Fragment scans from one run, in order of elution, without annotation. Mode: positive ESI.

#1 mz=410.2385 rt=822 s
[81.0699, 143];
[93.0689, 80];
[95.0854, 156];
[105.0717, 79];
[109.0620, 135];
[119.0844, 166];
[121.0602, 101];
[129.0719, 121];
[135.0804, 167];
[137.0927, 107];
[147.0798, 334];
[147.1167, 180];
[149.0593, 334];
[151.0754, 96];
[157.1001, 115];
[159.1183, 428];
[160.1172, 96];
[161.1279, 108];
[165.0922, 130];
[169.0964, 96];
[175.1127, 125];
[187.1115, 999];
[188.1160, 188];
[189.0926, 136];
[189.1185, 105];
[195.1145, 126];
[205.1224, 452];
[241.1209, 239];
[253.1938, 105];
[269.1893, 483];
[270.1954, 136];
[279.1712, 144];
[279.2200, 76];
[297.1838, 930];
[298.1860, 227];
[315.1955, 305]

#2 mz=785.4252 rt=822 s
[205.1251, 58];
[269.1902, 58];
[297.1839, 278];
[298.1857, 78];
[315.1947, 999];
[316.1983, 201];
[333.2047, 280];
[334.2084, 83];
[357.2053, 58];
[375.2143, 89];
[393.2285, 47]

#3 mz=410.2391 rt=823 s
[81.0691, 135];
[93.0693, 134];
[95.0866, 177];
[109.0643, 135];
[119.0872, 203];
[121.0647, 92];
[121.1066, 138];
[123.0788, 106];
[129.0750, 104];
[135.0806, 195];
[143.0894, 115];
[145.0978, 91];
[147.0799, 404];
[149.0600, 393];
[159.1155, 536];
[161.0958, 100];
[161.1273, 126];
[165.0914, 89];
[169.1013, 107];
[175.1120, 168];
[187.1118, 931];
[188.1178, 172];
[189.0873, 192];
[195.1177, 175];
[205.1211, 656];
[213.1289, 123];
[215.1287, 93];
[241.1188, 230];
[251.1809, 109];
[252.1803, 94];
[269.1880, 483];
[270.1919, 161];
[279.1708, 349];
[297.1840, 999];
[298.1869, 265];
[315.1955, 170]

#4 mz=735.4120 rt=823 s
[121.1029, 69];
[149.0584, 79];
[193.1204, 55];
[205.1218, 251];
[206.1299, 67];
[211.1355, 54];
[243.1406, 70];
[253.1942, 53];
[257.1534, 48];
[259.1685, 58];
[271.2046, 263];
[272.2080, 64];
[279.2567, 46];
[281.1923, 169];
[285.1946, 53];
[297.1797, 51];
[299.1997, 836];
[300.2007, 141];
[303.1833, 67];
[315.1994, 60];
[317.2096, 999];
[317.3139, 72];
[318.2163, 252];
[319.2185, 54];
[329.1736, 88];
[331.1898, 50];
[333.2072, 74];
[334.2033, 68];
[335.2189, 766];
[336.2274, 160];
[347.1802, 131];
[349.1941, 81];
[365.1916, 171];
[366.1931, 49];
[367.2115, 51];
[699.3835, 69]

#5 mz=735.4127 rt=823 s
[159.1152, 48];
[187.1083, 44];
[203.0989, 48];
[205.1225, 231];
[211.1337, 103];
[243.1262, 40];
[271.2027, 201];
[271.2454, 46];
[281.1880, 88];
[299.1991, 685];
[300.2056, 136];
[313.1795, 46];
[317.2099, 999];
[318.2136, 188];
[329.1691, 66];
[333.2018, 75];
[335.2212, 887];
[336.2282, 121];
[347.1898, 105];
[349.1954, 43];
[351.2204, 50];
[365.2060, 85];
[367.2166, 47]

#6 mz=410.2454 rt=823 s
[81.0679, 92];
[93.0705, 157];
[95.0859, 145];
[105.0684, 174];
[107.0811, 118];
[109.0668, 243];
[119.0839, 180];
[129.0689, 118];
[145.0988, 140];
[147.0789, 382];
[147.1162, 123];
[148.0823, 93];
[149.0608, 267];
[151.0750, 139];
[159.1175, 398];
[161.0978, 128];
[163.0742, 204];
[169.1035, 145];
[175.1054, 219];
[187.1132, 999];
[188.1147, 216];
[189.1216, 118];
[189.1614, 103];
[195.1194, 144];
[205.1219, 539];
[241.1209, 190];
[251.1684, 162];
[259.1384, 105];
[269.1897, 335];
[270.1941, 121];
[279.1682, 220];
[279.2134, 108];
[280.1673, 98];
[297.1846, 759];
[298.1874, 240];
[315.1947, 257]

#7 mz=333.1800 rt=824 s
[67.0537, 114];
[79.0569, 90];
[81.0692, 230];
[91.0556, 89];
[93.0679, 219];
[95.0863, 211];
[105.0724, 252];
[107.0848, 95];
[109.0630, 192];
[117.0702, 174];
[119.0855, 321];
[121.0629, 95];
[129.0682, 140];
[131.0863, 155];
[135.0797, 178];
[137.0984, 131];
[145.0650, 103];
[145.1035, 138];
[147.0775, 163];
[147.1156, 156];
[149.0603, 494];
[159.0764, 93];
[159.1165, 999];
[160.1190, 192];
[161.0957, 197];
[169.1002, 156];
[187.1109, 835];
[188.1160, 107];
[189.0889, 212];
[195.1154, 146];
[201.1220, 90];
[205.1236, 129];
[213.1271, 94];
[215.1437, 108];
[241.1209, 180];
[279.1716, 102]

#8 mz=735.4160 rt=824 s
[149.0601, 61];
[159.1151, 48];
[187.1172, 68];
[205.1207, 250];
[206.1230, 48];
[211.1411, 78];
[243.1389, 70];
[253.1916, 85];
[259.1671, 60];
[261.1437, 70];
[271.2053, 226];
[272.2060, 63];
[281.1946, 71];
[299.1988, 798];
[300.2060, 182];
[303.1900, 41];
[313.1782, 49];
[315.1954, 103];
[316.1998, 59];
[317.2096, 999];
[318.2101, 276];
[319.2164, 73];
[329.1739, 44];
[331.1985, 81];
[333.1973, 135];
[335.2195, 855];
[336.2285, 198];
[347.1792, 240];
[348.1924, 78];
[349.2125, 55];
[365.1916, 161];
[367.2160, 41]

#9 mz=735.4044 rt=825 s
[139.1145, 65];
[149.0593, 58];
[159.1156, 75];
[187.1115, 48];
[205.1198, 285];
[211.1403, 121];
[241.1644, 45];
[243.1325, 61];
[254.1992, 51];
[255.2128, 68];
[261.1484, 44];
[271.2016, 184];
[281.1880, 53];
[281.2315, 42];
[289.2069, 41];
[297.1875, 77];
[299.2016, 691];
[300.2002, 147];
[305.1983, 48];
[315.1967, 92];
[317.2092, 905];
[318.2097, 235];
[329.1761, 71];
[333.2013, 85];
[335.2206, 999];
[335.3470, 45];
[336.2258, 226];
[337.2222, 43];
[337.2612, 51];
[347.1840, 85];
[347.2540, 50];
[348.1932, 44];
[349.1950, 45];
[351.2187, 63];
[365.1901, 102];
[367.2169, 52]

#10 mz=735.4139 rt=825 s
[95.0860, 45];
[159.1135, 71];
[173.1456, 47];
[175.1059, 58];
[177.1203, 54];
[193.1141, 71];
[205.1216, 350];
[206.1303, 58];
[211.1287, 91];
[215.1808, 58];
[243.1322, 92];
[257.1479, 47];
[261.1436, 67];
[271.2071, 218];
[281.1878, 97];
[297.1775, 77];
[299.2006, 720];
[300.1973, 192];
[303.1898, 55];
[313.1742, 58];
[315.1886, 160];
[317.2090, 999];
[318.2196, 156];
[329.1749, 94];
[331.1845, 57];
[333.1993, 154];
[334.2053, 69];
[335.2183, 664];
[336.2211, 275];
[347.1844, 85];
[348.1838, 51];
[349.1914, 58];
[351.2093, 70];
[365.1932, 147];
[366.2008, 98];
[717.4078, 70]

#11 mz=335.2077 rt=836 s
[69.0716, 225];
[79.0543, 148];
[81.0696, 376];
[91.0540, 156];
[93.0702, 359];
[95.0846, 518];
[105.0704, 482];
[107.0862, 227];
[109.1006, 194];
[117.0693, 188];
[119.0859, 565];
[121.1023, 239];
[123.0426, 156];
[131.0485, 152];
[131.0868, 174];
[133.1050, 184];
[135.0433, 178];
[135.1145, 172];
[139.1119, 148];
[145.0990, 225];
[147.0791, 269];
[147.1167, 195];
[149.0594, 791];
[157.0983, 151];
[159.1164, 999];
[163.0728, 325];
[163.1089, 208];
[169.0988, 152];
[177.1254, 225];
[187.1100, 727];
[197.1316, 169];
[205.1220, 263];
[215.1379, 162];
[253.1900, 177];
[281.1889, 187];
[299.1974, 162]

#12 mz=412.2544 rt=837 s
[81.0698, 160];
[95.0822, 154];
[105.0691, 277];
[107.0870, 125];
[119.0875, 176];
[121.1018, 191];
[129.0655, 132];
[135.0794, 163];
[145.0977, 121];
[147.0840, 160];
[149.0599, 776];
[149.1313, 132];
[159.1161, 742];
[161.1364, 173];
[163.0750, 138];
[163.1081, 119];
[165.0909, 141];
[177.1266, 182];
[187.1133, 695];
[188.1172, 158];
[197.1323, 220];
[205.1211, 918];
[206.1281, 141];
[213.1666, 139];
[215.1414, 145];
[225.1224, 114];
[243.1382, 244];
[253.1972, 176];
[255.2086, 127];
[271.2037, 742];
[272.2075, 260];
[281.1914, 382];
[289.2143, 133];
[299.1990, 999];
[300.1979, 401];
[317.2165, 182]

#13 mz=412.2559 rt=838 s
[69.0693, 108];
[81.0693, 183];
[83.0839, 117];
[93.0708, 165];
[95.0848, 195];
[105.0689, 154];
[107.0857, 135];
[119.0825, 139];
[121.1010, 154];
[129.0683, 120];
[135.0811, 166];
[147.0792, 124];
[147.1136, 107];
[149.0596, 678];
[159.1174, 523];
[160.1178, 119];
[163.0757, 128];
[163.1067, 107];
[165.0895, 110];
[165.1266, 99];
[177.1282, 116];
[187.1113, 605];
[197.1340, 154];
[199.1487, 116];
[205.1225, 720];
[243.1430, 177];
[253.1926, 300];
[255.2094, 134];
[261.1466, 130];
[271.2083, 390];
[272.2086, 147];
[281.1825, 328];
[282.1884, 140];
[299.1981, 999];
[300.2033, 218];
[317.2155, 202]

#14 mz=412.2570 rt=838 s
[81.0700, 169];
[93.0682, 139];
[95.0850, 304];
[105.0712, 137];
[107.0817, 117];
[109.0988, 97];
[119.0841, 227];
[121.1013, 140];
[135.0839, 98];
[147.0807, 115];
[149.0606, 662];
[149.1303, 133];
[151.0731, 105];
[159.1171, 540];
[161.1309, 182];
[163.0767, 136];
[165.0911, 204];
[177.1278, 215];
[187.1132, 552];
[197.1287, 112];
[199.1473, 102];
[201.1175, 111];
[203.1096, 97];
[205.1218, 860];
[215.1428, 121];
[225.1319, 98];
[243.1390, 272];
[253.1961, 247];
[261.1448, 111];
[271.2047, 601];
[272.2097, 118];
[281.1920, 420];
[299.1997, 999];
[300.2025, 167];
[317.2112, 174];
[318.2129, 101]

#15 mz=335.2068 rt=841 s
[69.0690, 202];
[79.0540, 179];
[81.0695, 371];
[91.0534, 222];
[93.0694, 387];
[95.0852, 514];
[105.0704, 639];
[107.0853, 224];
[109.1010, 164];
[117.0702, 231];
[119.0859, 508];
[121.1016, 258];
[123.0806, 124];
[131.0840, 175];
[133.1010, 120];
[135.0805, 165];
[143.0856, 130];
[145.1013, 152];
[147.0800, 204];
[147.1131, 123];
[149.0601, 831];
[157.1022, 131];
[159.1167, 999];
[160.1226, 162];
[161.1287, 180];
[163.0757, 222];
[163.1106, 191];
[177.1278, 122];
[187.1120, 779];
[188.1159, 150];
[197.1292, 146];
[205.1224, 357];
[243.1369, 175];
[253.1921, 122];
[271.2033, 166];
[281.1870, 153]

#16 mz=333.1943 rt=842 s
[69.0688, 176];
[79.0563, 145];
[81.0695, 261];
[91.0530, 163];
[93.0696, 327];
[95.0850, 529];
[105.0699, 425];
[107.0873, 290];
[109.1005, 114];
[117.0681, 208];
[119.0841, 449];
[121.1016, 410];
[123.0829, 121];
[131.0840, 176];
[133.0996, 164];
[135.0806, 148];
[135.1136, 114];
[145.0998, 279];
[147.0812, 226];
[147.1179, 117];
[149.0595, 601];
[149.0974, 166];
[157.1001, 128];
[159.1161, 999];
[161.0977, 145];
[161.1297, 156];
[163.0752, 184];
[163.1099, 115];
[165.0925, 177];
[177.1257, 131];
[187.1112, 613];
[197.1305, 168];
[205.1213, 293];
[243.1361, 148];
[271.2024, 136];
[281.1878, 124]

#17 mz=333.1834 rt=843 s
[69.0694, 230];
[79.0541, 155];
[81.0681, 480];
[83.0841, 124];
[91.0529, 158];
[93.0705, 396];
[95.0853, 265];
[105.0702, 366];
[107.0846, 323];
[109.0956, 162];
[117.0714, 189];
[119.0841, 627];
[121.1001, 226];
[131.0479, 174];
[131.0840, 180];
[133.0996, 247];
[135.0809, 249];
[145.1006, 182];
[147.0791, 228];
[149.0589, 773];
[157.1048, 141];
[159.1156, 999];
[161.0965, 173];
[163.0765, 160];
[169.1011, 134];
[171.1127, 211];
[187.1133, 622];
[205.1258, 195];
[215.1409, 125];
[225.1237, 128];
[231.1358, 120];
[253.1935, 139];
[269.1924, 117];
[271.2137, 119];
[281.1860, 123];
[299.1992, 121]

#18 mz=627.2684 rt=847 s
[135.0598, 55];
[315.2118, 73];
[460.1637, 54];
[627.2733, 999]

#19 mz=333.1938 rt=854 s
[79.0534, 150];
[81.0701, 267];
[91.0516, 103];
[93.0693, 307];
[95.0865, 227];
[105.0700, 392];
[109.0646, 143];
[109.0979, 133];
[117.0700, 194];
[119.0858, 435];
[121.0614, 114];
[121.1011, 105];
[123.0794, 136];
[129.0680, 88];
[131.0844, 182];
[133.0624, 88];
[135.0842, 156];
[137.0956, 87];
[143.0862, 90];
[145.0641, 87];
[145.1024, 107];
[147.0781, 176];
[147.1163, 107];
[149.0612, 420];
[159.1163, 646];
[161.0971, 119];
[169.1026, 129];
[175.1125, 130];
[187.1121, 999];
[188.1161, 137];
[189.0925, 145];
[195.1175, 214];
[197.1284, 88];
[205.1194, 155];
[241.1198, 133];
[279.1763, 90]

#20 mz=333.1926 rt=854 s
[79.0538, 136];
[81.0702, 512];
[91.0536, 240];
[93.0701, 396];
[95.0850, 211];
[105.0683, 422];
[107.0878, 150];
[109.0638, 258];
[117.0709, 205];
[119.0848, 515];
[121.1008, 188];
[129.0667, 123];
[131.0521, 108];
[131.0859, 165];
[135.0808, 208];
[137.0940, 188];
[145.0628, 154];
[145.1042, 192];
[147.0818, 191];
[147.1143, 245];
[149.0596, 407];
[159.0791, 128];
[159.1171, 790];
[160.1187, 171];
[161.0970, 154];
[161.1285, 110];
[163.0742, 112];
[169.0985, 140];
[175.1099, 110];
[187.1113, 999];
[188.1145, 225];
[189.0949, 119];
[195.1153, 211];
[205.1250, 256];
[241.1248, 173];
[269.1920, 110]

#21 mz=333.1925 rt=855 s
[79.0540, 87];
[81.0699, 226];
[91.0564, 92];
[93.0694, 223];
[95.0858, 140];
[105.0708, 281];
[109.0653, 170];
[117.0684, 149];
[119.0854, 338];
[121.0644, 102];
[121.0994, 110];
[123.0821, 86];
[129.0708, 81];
[131.0477, 85];
[131.0858, 118];
[133.0986, 137];
[135.0802, 186];
[137.0962, 87];
[145.0645, 100];
[145.0997, 155];
[147.0843, 108];
[147.1150, 127];
[149.0597, 260];
[159.0814, 118];
[159.1167, 606];
[160.1210, 108];
[161.0952, 207];
[163.0704, 80];
[187.1106, 999];
[188.1145, 151];
[195.1154, 112];
[205.1195, 208];
[213.1284, 94];
[241.1238, 141];
[269.1857, 102];
[297.1858, 84]

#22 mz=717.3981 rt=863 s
[129.0685, 76];
[153.0841, 71];
[203.1048, 89];
[205.1246, 176];
[213.1281, 78];
[241.1116, 87];
[251.1800, 81];
[267.1652, 75];
[269.1939, 178];
[285.1955, 112];
[295.1597, 71];
[297.1831, 590];
[298.1930, 131];
[299.2133, 112];
[313.1828, 250];
[314.2150, 70];
[315.1950, 999];
[316.1959, 191];
[316.2326, 154];
[317.2076, 198];
[317.2553, 69];
[329.1705, 140];
[331.1598, 113];
[331.1945, 162];
[333.2037, 216];
[334.2081, 145];
[335.2200, 148];
[347.1785, 146];
[349.2047, 306];
[351.2217, 124];
[365.1942, 89];
[367.2190, 88];
[367.2758, 70];
[477.5661, 78];
[699.4182, 127];
[700.3951, 69]

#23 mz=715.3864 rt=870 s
[121.0995, 96];
[137.0888, 54];
[147.1146, 51];
[149.1117, 54];
[157.1015, 73];
[159.1223, 74];
[187.1091, 55];
[195.1109, 60];
[205.1189, 107];
[241.1163, 83];
[251.1839, 58];
[269.1997, 142];
[295.1659, 58];
[297.1814, 527];
[298.1819, 62];
[299.1906, 99];
[301.1795, 78];
[311.1629, 117];
[312.1583, 50];
[313.1827, 143];
[313.2326, 62];
[315.1945, 999];
[316.1963, 195];
[317.2132, 122];
[318.2595, 52];
[329.1715, 276];
[331.1864, 244];
[333.2053, 387];
[334.2110, 155];
[335.2168, 71];
[347.1939, 156];
[348.1837, 96];
[349.1946, 99];
[365.1942, 122];
[697.4828, 63];
[699.4102, 89]

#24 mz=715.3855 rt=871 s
[157.0953, 49];
[159.1184, 103];
[169.1048, 85];
[205.1222, 141];
[241.1131, 65];
[269.1837, 156];
[270.2124, 51];
[279.1711, 58];
[285.1834, 86];
[295.1732, 68];
[297.1820, 550];
[298.2022, 98];
[301.2027, 53];
[304.2072, 42];
[313.1839, 133];
[315.1939, 999];
[316.2008, 213];
[317.1940, 52];
[329.1740, 125];
[330.1925, 42];
[331.1876, 86];
[333.2040, 194];
[334.2053, 54];
[335.2253, 53];
[347.1822, 231];
[349.2009, 85];
[365.1921, 55];
[367.2676, 50];
[679.3690, 41]

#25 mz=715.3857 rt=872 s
[129.0753, 52];
[191.1021, 50];
[205.1223, 104];
[269.1931, 107];
[279.1681, 65];
[295.1698, 44];
[297.1833, 595];
[298.1817, 103];
[301.1822, 59];
[311.1611, 41];
[315.1958, 999];
[316.1918, 222];
[316.2511, 71];
[329.1791, 141];
[330.1791, 47];
[331.1896, 99];
[333.2040, 224];
[334.2087, 76];
[347.1798, 167];
[348.1849, 57];
[349.1976, 78];
[365.2048, 53];
[366.1924, 43];
[699.4297, 56]

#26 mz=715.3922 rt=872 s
[149.0592, 62];
[155.0721, 50];
[159.1121, 46];
[175.1088, 66];
[187.1142, 47];
[189.1271, 48];
[195.1183, 65];
[205.1242, 126];
[241.1377, 57];
[251.1772, 61];
[253.1859, 55];
[269.1900, 133];
[279.1738, 48];
[285.1863, 75];
[295.1664, 57];
[297.1838, 547];
[298.1915, 176];
[299.2050, 55];
[301.1718, 60];
[303.2158, 47];
[311.1594, 112];
[313.1725, 90];
[315.1961, 999];
[316.1927, 214];
[317.2093, 72];
[319.1958, 77];
[329.1782, 158];
[330.1782, 49];
[331.1859, 84];
[333.2064, 362];
[334.2122, 46];
[347.1822, 162];
[351.2099, 53];
[365.1992, 86];
[698.4006, 51];
[699.4083, 51]

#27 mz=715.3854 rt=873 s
[163.1018, 49];
[187.1099, 74];
[197.1284, 73];
[205.1219, 184];
[213.1209, 47];
[241.1244, 72];
[259.1358, 40];
[259.1761, 43];
[269.1864, 174];
[270.1884, 58];
[287.1985, 45];
[295.1711, 60];
[297.1854, 622];
[298.1918, 142];
[299.1986, 79];
[311.1768, 68];
[313.1760, 76];
[315.1924, 999];
[316.2003, 283];
[316.2549, 90];
[317.2119, 97];
[329.1745, 180];
[331.1961, 86];
[333.2056, 377];
[335.2246, 45];
[347.1844, 210];
[349.1915, 87];
[365.1978, 79];
[699.3966, 48]

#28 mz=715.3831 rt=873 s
[159.1137, 86];
[187.1055, 62];
[195.1432, 58];
[205.1196, 227];
[229.1647, 58];
[241.1212, 105];
[253.1942, 50];
[257.1490, 71];
[267.1742, 74];
[269.1865, 251];
[270.1981, 70];
[271.1931, 67];
[273.1765, 56];
[279.1743, 133];
[280.1813, 63];
[284.1672, 51];
[287.2040, 80];
[289.1709, 51];
[295.1579, 73];
[297.1828, 750];
[298.1909, 112];
[313.1820, 83];
[315.1951, 999];
[316.1975, 200];
[317.2151, 58];
[327.1535, 61];
[329.1733, 135];
[331.1901, 190];
[333.1981, 291];
[334.2074, 53];
[335.2155, 102];
[347.1910, 170];
[348.1644, 91];
[349.1942, 77];
[365.1997, 86];
[699.3914, 60]

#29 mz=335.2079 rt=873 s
[81.0700, 195];
[83.0830, 128];
[91.0528, 208];
[93.0726, 171];
[95.0846, 509];
[105.0688, 544];
[107.0857, 275];
[109.0999, 298];
[117.0683, 139];
[119.0856, 454];
[121.0661, 210];
[121.0986, 330];
[131.0866, 146];
[133.0747, 140];
[133.0996, 152];
[135.0804, 175];
[137.0964, 160];
[145.0610, 130];
[145.1010, 229];
[147.0835, 206];
[147.1156, 238];
[148.0827, 128];
[149.0602, 643];
[157.1010, 153];
[159.1165, 999];
[160.1241, 155];
[161.1286, 196];
[165.1276, 163];
[173.1343, 135];
[177.1260, 242];
[187.1104, 484];
[197.1304, 133];
[199.1460, 138];
[205.1203, 310];
[215.1395, 160];
[243.1749, 139]

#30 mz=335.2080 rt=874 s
[69.0687, 182];
[81.0696, 435];
[91.0547, 147];
[93.0691, 330];
[95.0863, 379];
[105.0688, 503];
[107.0869, 312];
[109.1008, 205];
[117.0689, 335];
[119.0854, 480];
[121.0656, 120];
[121.1003, 252];
[131.0835, 263];
[133.0989, 228];
[135.0785, 164];
[145.1012, 245];
[147.0800, 201];
[147.1168, 131];
[149.0591, 627];
[159.1159, 999];
[161.1314, 199];
[163.0745, 320];
[163.1125, 223];
[169.1027, 122];
[173.1327, 160];
[177.1276, 186];
[187.1106, 761];
[188.1114, 124];
[189.1256, 125];
[197.1316, 119];
[205.1213, 290];
[215.1462, 169];
[243.1358, 144];
[253.1926, 216];
[271.2046, 289];
[281.1894, 149]

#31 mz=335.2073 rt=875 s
[69.0697, 222];
[79.0533, 186];
[81.0695, 396];
[91.0530, 300];
[93.0702, 361];
[95.0863, 559];
[105.0693, 592];
[107.0869, 243];
[109.1006, 186];
[117.0708, 240];
[119.0855, 575];
[121.1030, 278];
[123.1166, 135];
[129.0699, 144];
[131.0839, 170];
[133.1006, 166];
[135.0806, 218];
[143.0864, 183];
[145.1004, 165];
[147.0780, 249];
[147.1169, 235];
[149.0597, 808];
[149.1304, 150];
[159.1173, 999];
[160.1219, 185];
[161.1301, 165];
[163.0770, 253];
[163.1079, 142];
[173.1332, 160];
[177.1252, 155];
[187.1120, 733];
[197.1310, 261];
[205.1224, 376];
[215.1380, 178];
[243.1361, 148];
[271.2044, 145]

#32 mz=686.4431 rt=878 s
[205.1217, 103];
[271.2044, 61];
[299.1989, 267];
[317.2089, 590];
[318.2162, 142];
[335.2196, 999];
[336.2288, 226]

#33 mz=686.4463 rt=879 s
[205.1178, 80];
[271.2049, 73];
[299.1990, 268];
[300.2022, 65];
[317.2108, 465];
[318.2145, 127];
[335.2199, 999];
[336.2239, 250]

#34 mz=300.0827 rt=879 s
[69.0663, 53];
[79.0502, 65];
[81.0705, 117];
[83.0838, 72];
[93.0700, 101];
[95.0836, 60];
[105.0676, 57];
[107.0869, 77];
[111.0824, 67];
[119.0830, 155];
[121.1023, 96];
[131.0863, 120];
[133.0668, 64];
[133.0976, 96];
[135.0798, 132];
[143.0876, 88];
[145.0658, 50];
[145.1001, 159];
[155.0869, 66];
[157.0966, 55];
[159.0792, 60];
[159.1164, 130];
[160.1210, 66];
[161.1282, 57];
[163.1113, 85];
[167.0340, 61];
[173.1241, 52];
[187.1118, 241];
[198.1339, 57];
[215.1392, 60];
[253.1948, 97];
[256.0713, 624];
[271.2053, 65];
[281.1977, 52];
[284.0677, 999];
[285.0674, 210]

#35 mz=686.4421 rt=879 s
[205.1240, 72];
[271.2031, 83];
[299.1998, 311];
[300.2057, 61];
[317.2097, 567];
[318.2146, 129];
[335.2214, 999];
[336.2253, 183]

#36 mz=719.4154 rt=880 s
[121.1526, 72];
[159.1137, 71];
[173.0903, 68];
[177.1307, 122];
[187.1181, 76];
[195.1476, 66];
[205.1230, 112];
[247.1882, 75];
[251.1902, 64];
[253.1918, 62];
[259.1708, 64];
[269.1890, 74];
[270.1825, 125];
[271.2004, 82];
[279.1753, 62];
[281.2009, 64];
[295.1825, 68];
[297.1847, 462];
[298.1848, 149];
[299.1939, 160];
[313.1723, 119];
[315.1933, 999];
[316.1906, 211];
[317.2055, 206];
[318.2585, 75];
[331.1891, 101];
[333.2133, 333];
[334.2075, 193];
[335.2330, 202];
[336.2280, 117];
[349.1959, 183];
[351.2186, 109];
[352.2196, 65];
[369.2281, 90];
[370.2343, 75];
[684.4539, 73]

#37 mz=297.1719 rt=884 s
[77.0374, 233];
[79.0525, 282];
[81.0708, 296];
[91.0557, 187];
[93.0715, 257];
[95.0857, 200];
[105.0688, 416];
[107.0521, 175];
[107.0920, 137];
[109.0669, 238];
[119.0844, 154];
[123.0805, 130];
[129.0693, 210];
[131.0841, 431];
[135.0813, 318];
[143.0849, 208];
[144.0551, 168];
[145.0643, 143];
[145.0991, 271];
[147.0813, 263];
[157.1061, 200];
[159.1148, 599];
[161.0980, 185];
[169.1041, 219];
[173.0975, 162];
[187.1120, 999];
[188.1128, 265];
[189.0888, 143];
[195.1226, 360];
[196.1158, 208];
[213.1339, 191];
[235.1536, 135];
[241.1126, 154];
[256.0746, 431];
[279.1768, 172];
[284.0653, 562]

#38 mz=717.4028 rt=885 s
[109.0988, 74];
[149.0570, 77];
[159.1121, 81];
[187.1095, 56];
[197.1221, 73];
[205.1197, 221];
[205.1798, 73];
[243.1391, 81];
[255.2120, 76];
[259.1676, 55];
[261.1402, 71];
[271.2070, 144];
[281.1902, 52];
[289.2281, 51];
[297.1827, 164];
[299.1999, 749];
[300.1977, 130];
[311.2109, 54];
[313.1701, 121];
[315.1932, 369];
[316.1976, 74];
[317.2079, 999];
[318.2196, 181];
[329.1785, 88];
[330.1739, 125];
[331.1893, 116];
[333.2029, 333];
[335.2218, 508];
[336.2238, 190];
[347.1803, 282];
[348.1935, 114];
[349.2008, 125];
[365.1912, 68];
[365.2734, 54];
[367.1946, 51];
[699.4106, 77]

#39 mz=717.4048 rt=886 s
[95.0922, 56];
[123.0930, 56];
[159.1116, 86];
[187.1094, 67];
[205.1230, 247];
[206.1260, 51];
[211.1503, 51];
[255.2062, 55];
[269.1889, 72];
[271.2033, 144];
[285.1783, 69];
[297.1875, 180];
[299.2011, 580];
[300.2152, 100];
[301.1809, 62];
[301.2150, 100];
[313.1718, 61];
[315.1951, 226];
[316.2099, 50];
[317.2073, 999];
[318.2132, 155];
[318.2527, 104];
[329.1758, 199];
[331.1887, 100];
[331.2381, 56];
[332.1876, 50];
[333.2221, 145];
[334.2046, 61];
[335.2202, 536];
[336.2292, 131];
[347.1848, 145];
[348.1924, 97];
[350.2032, 103];
[351.2112, 69];
[365.1978, 81];
[699.4415, 79]

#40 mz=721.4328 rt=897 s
[99.0873, 61];
[140.1178, 61];
[149.0609, 61];
[157.1025, 55];
[177.1274, 61];
[187.1042, 59];
[191.1120, 78];
[205.1248, 292];
[206.1225, 72];
[253.1994, 89];
[255.2100, 60];
[259.1747, 68];
[261.1579, 70];
[269.1934, 61];
[271.2031, 151];
[272.2104, 99];
[281.1896, 115];
[297.1854, 122];
[297.2469, 57];
[299.2002, 538];
[300.2160, 120];
[311.1867, 62];
[313.1824, 62];
[315.1873, 166];
[315.2351, 62];
[316.2495, 64];
[317.2085, 999];
[318.2065, 183];
[333.2075, 346];
[334.2050, 79];
[335.2199, 674];
[336.2267, 158];
[351.2181, 217];
[352.2240, 84];
[369.2268, 120];
[387.2650, 61]

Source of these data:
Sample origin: Eremophila glutinosa
Acquired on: micrOTOF-Q II
Preparation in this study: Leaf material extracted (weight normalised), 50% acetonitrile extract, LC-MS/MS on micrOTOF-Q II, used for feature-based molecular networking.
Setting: eremean
Material: leaf extract
Phylogenetic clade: h12
Data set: Plant tribe Myoporeae: 291 species and subspecies
